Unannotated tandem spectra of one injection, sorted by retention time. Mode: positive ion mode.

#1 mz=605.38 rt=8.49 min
(211.1990 17)
(213.1538 13)
(223.0905 19)
(239.1273 45)
(251.1423 16)
(253.1373 16)
(255.1506 33)
(257.1269 29)
(267.2695 14)
(295.2963 14)
(331.1870 74)
(333.1821 17)
(345.2514 13)
(375.3766 13)
(495.3469 46)
(513.4355 87)
(531.4399 25)
(587.5001 100)

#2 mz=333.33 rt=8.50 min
(119.0605 23)
(121.0644 17)
(130.9918 12)
(133.0941 20)
(145.0052 20)
(159.0515 28)
(161.1344 47)
(171.0449 25)
(173.0837 16)
(175.0869 13)
(185.0832 21)
(199.1558 13)
(213.1506 13)
(240.1122 13)
(241.1350 100)
(243.2735 12)
(259.1018 23)
(315.1193 18)

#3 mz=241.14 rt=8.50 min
(81.0540 11)
(118.9193 7)
(121.0396 21)
(128.9888 15)
(130.9539 29)
(133.0774 18)
(143.0021 15)
(145.1700 31)
(146.9014 14)
(157.0318 34)
(158.9928 72)
(171.0905 100)
(173.0215 35)
(184.1119 9)
(185.0981 62)
(198.1463 19)
(199.1755 73)
(213.2275 39)

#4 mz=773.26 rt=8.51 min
(313.3378 31)
(337.2112 14)
(498.2327 10)
(499.2466 100)
(500.3156 16)
(525.1718 8)
(561.4564 10)
(575.5565 30)
(578.0980 16)
(579.2619 13)
(593.4174 32)
(639.4494 13)
(684.4991 13)
(719.2915 11)
(737.3203 37)
(740.0608 9)
(754.4956 48)
(755.4284 89)

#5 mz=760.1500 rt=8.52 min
(282.1038 15)
(305.1025 100)
(306.1602 38)
(307.2683 16)
(331.2114 48)
(332.2608 21)
(333.2444 29)
(561.4545 18)
(579.3653 53)
(580.3813 62)
(581.4124 57)
(671.3516 37)
(672.5367 15)
(723.4151 17)
(724.3082 18)
(727.5316 30)
(740.6833 20)
(741.4167 23)

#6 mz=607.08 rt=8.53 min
(239.1775 13)
(241.2005 11)
(255.1104 13)
(257.1732 15)
(259.1998 12)
(331.2359 23)
(333.2573 38)
(335.1476 25)
(497.4070 19)
(514.3740 13)
(515.4496 42)
(532.3694 8)
(533.3752 26)
(547.2424 39)
(548.2029 18)
(579.3461 9)
(588.4910 44)
(589.3811 100)

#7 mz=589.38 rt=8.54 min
(319.1919 4)
(423.2419 4)
(469.4124 5)
(487.4077 4)
(496.5920 5)
(497.4106 22)
(513.3570 9)
(514.3257 11)
(515.3749 7)
(529.2468 100)
(530.3777 13)
(532.1713 6)
(533.4622 7)
(539.1848 4)
(557.1862 14)
(560.2352 8)
(561.2172 4)
(571.3905 7)

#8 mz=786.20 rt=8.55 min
(239.1468 12)
(241.2616 9)
(257.1295 13)
(331.2057 79)
(332.2461 37)
(333.2762 68)
(335.3767 11)
(587.4139 11)
(588.4594 10)
(589.5289 15)
(605.3577 51)
(606.3829 71)
(607.3915 100)
(749.3389 15)
(750.3533 24)
(751.4616 19)
(767.1651 14)
(768.1862 10)

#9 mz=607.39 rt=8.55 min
(213.2608 19)
(255.2113 28)
(257.3123 36)
(261.2243 19)
(331.0971 39)
(332.2572 35)
(333.2816 76)
(334.4003 30)
(335.3197 28)
(347.3004 35)
(359.2802 23)
(497.3091 22)
(514.4062 100)
(515.3548 84)
(532.4323 29)
(537.1784 27)
(588.3784 84)
(589.4789 79)

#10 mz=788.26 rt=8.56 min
(241.1518 4)
(331.1653 11)
(332.1440 10)
(333.1908 51)
(334.2899 31)
(335.2167 5)
(496.2456 3)
(498.3681 4)
(515.2194 8)
(516.4573 7)
(589.5584 5)
(590.4289 11)
(607.3976 30)
(608.3973 100)
(751.3857 6)
(752.3801 19)
(769.4188 5)
(770.2101 8)

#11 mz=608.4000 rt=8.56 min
(241.1921 18)
(257.1946 12)
(258.2056 16)
(259.2553 25)
(331.1784 21)
(333.0071 48)
(334.2551 17)
(335.3002 12)
(336.2790 20)
(416.3215 11)
(497.5972 18)
(498.4384 24)
(515.3539 33)
(516.3681 60)
(534.3865 14)
(572.4528 12)
(589.4015 25)
(590.5029 100)

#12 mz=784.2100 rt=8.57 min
(239.1761 9)
(255.1993 4)
(257.1371 9)
(307.3054 4)
(331.1667 73)
(333.1666 7)
(417.3712 3)
(469.2236 7)
(470.1853 4)
(493.3505 4)
(495.3979 7)
(513.3915 8)
(587.3292 11)
(605.3978 100)
(749.3056 30)
(765.4540 8)
(766.5801 11)
(767.5815 5)

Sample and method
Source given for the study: Uncultured marine microbial community
Instrument: LTQ
Setting: water column depth 140 m
Extract: intact polar lipids
Method: positive ionization, LTQ
Material: marine particulate organic matter
Dataset: Intact Polar Lipids from Marine Particulate Org Surface
